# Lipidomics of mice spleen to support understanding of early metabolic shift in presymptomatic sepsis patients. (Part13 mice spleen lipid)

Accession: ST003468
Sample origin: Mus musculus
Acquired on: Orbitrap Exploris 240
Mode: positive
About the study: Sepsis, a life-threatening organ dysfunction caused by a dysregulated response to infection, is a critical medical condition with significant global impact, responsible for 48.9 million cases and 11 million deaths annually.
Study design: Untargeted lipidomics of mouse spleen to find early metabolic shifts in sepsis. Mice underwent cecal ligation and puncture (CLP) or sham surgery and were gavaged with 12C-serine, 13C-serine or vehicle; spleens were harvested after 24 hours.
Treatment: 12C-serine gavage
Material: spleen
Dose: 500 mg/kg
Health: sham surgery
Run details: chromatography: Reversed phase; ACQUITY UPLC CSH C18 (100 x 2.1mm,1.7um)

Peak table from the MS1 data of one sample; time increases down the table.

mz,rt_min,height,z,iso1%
427.314,0.85,2.4e5,-,-
936.568,0.85,2.0e5,-,-
452.322,0.86,8.2e5,1,22
533.285,0.86,7.1e5,1,30
460.197,0.86,4.9e5,1,28
307.032,0.86,4.8e5,-,-
477.223,0.86,4.2e5,-,-
836.594,0.86,3.1e5,1,54
867.559,0.86,2.7e5,-,-
309.031,0.86,2.5e5,-,-
892.542,0.86,2.4e5,1,55
508.384,0.86,1.8e5,-,-
514.395,0.86,1.7e5,-,-
304.300,0.87,2.1e6,1,24
567.364,0.87,1.1e6,1,29
414.228,0.87,9.4e5,1,30
339.153,0.87,6.3e5,1,18
792.568,0.87,5.9e5,1,33
866.556,0.87,5.2e5,2,109
337.075,0.87,5.0e5,1,23
283.126,0.87,4.1e5,1,21
442.259,0.87,3.2e5,-,-
505.254,0.87,2.6e5,-,-
297.082,0.89,1.1e6,-,-
748.542,0.89,1.1e6,1,40
478.236,0.89,9.1e5,1,27
516.332,0.89,8.1e5,1,29
225.043,0.89,5.8e5,-,-
530.348,0.89,4.1e5,1,34
224.063,0.89,4.0e5,-,-
430.259,0.89,3.6e5,-,-
225.060,0.89,3.6e5,-,-
251.128,0.89,3.1e5,-,-
848.516,0.89,3.0e5,1,50
804.491,0.89,3.0e5,1,47
298.082,0.89,2.4e5,-,-
492.251,0.89,2.3e5,-,-
353.049,0.89,2.2e5,-,-
399.045,0.89,1.9e5,-,-
299.078,0.89,1.8e5,-,-
704.516,0.90,1.4e6,1,36
640.393,0.90,1.1e6,2,75
578.039,0.90,7.2e5,3,102
450.204,0.90,6.6e5,1,28
542.324,0.90,2.6e5,-,-
433.781,0.90,2.6e5,-,-
428.280,0.90,2.6e5,1,29
760.463,0.90,2.5e5,1,43
552.353,0.90,1.9e5,1,34
444.274,0.90,1.9e5,-,-
660.489,0.91,1.6e6,1,39
265.079,0.91,4.8e5,1,16
616.463,0.92,1.8e6,1,34
716.437,0.92,2.2e5,-,-
572.437,0.93,2.2e6,1,27
350.173,0.93,7.0e5,1,16
478.348,0.93,2.9e5,2,54
440.337,0.93,2.8e5,1,36
434.032,0.93,2.4e5,-,-
500.361,0.93,2.2e5,2,59
381.254,0.93,2.1e5,1,34
380.337,0.93,2.1e5,-,-
938.662,0.93,2.0e5,1,34
528.411,0.94,2.1e6,1,31
512.416,0.94,5.8e5,1,27
468.389,0.94,5.7e5,1,27
310.235,0.94,3.7e5,-,-
556.442,0.94,3.4e5,1,28
384.192,0.94,3.4e5,1,23
456.335,0.94,3.2e5,2,55
424.363,0.94,3.0e5,1,25
536.372,0.94,2.5e5,2,71
518.324,0.94,1.7e5,1,30
636.399,0.94,1.7e5,-,-
558.385,0.94,1.7e5,2,74
514.358,0.95,4.0e5,2,56
850.610,0.95,3.8e5,1,52
434.322,0.95,3.1e5,2,56
894.636,0.95,2.2e5,1,55
484.384,0.96,1.9e6,1,28
492.345,0.96,4.3e5,2,62
412.309,0.96,2.4e5,2,39
966.657,0.96,2.0e5,1,56
440.358,0.97,1.7e6,1,26
806.583,0.97,7.0e5,1,45
302.305,0.97,5.0e5,1,24
922.630,0.97,4.1e5,1,48
762.557,0.98,1.1e6,1,42
503.114,0.98,8.2e5,1,34
470.332,0.98,6.4e5,2,47
372.311,0.98,3.8e5,1,19
244.227,0.98,2.4e5,-,-
565.036,0.98,2.4e5,1,36
457.252,0.98,2.3e5,-,-
371.327,0.98,2.1e5,-,-
718.531,1.00,1.6e6,1,36
396.332,1.00,1.3e6,1,24
878.604,1.00,7.5e5,1,44
448.319,1.00,6.4e5,2,49
379.305,1.00,4.9e5,1,23
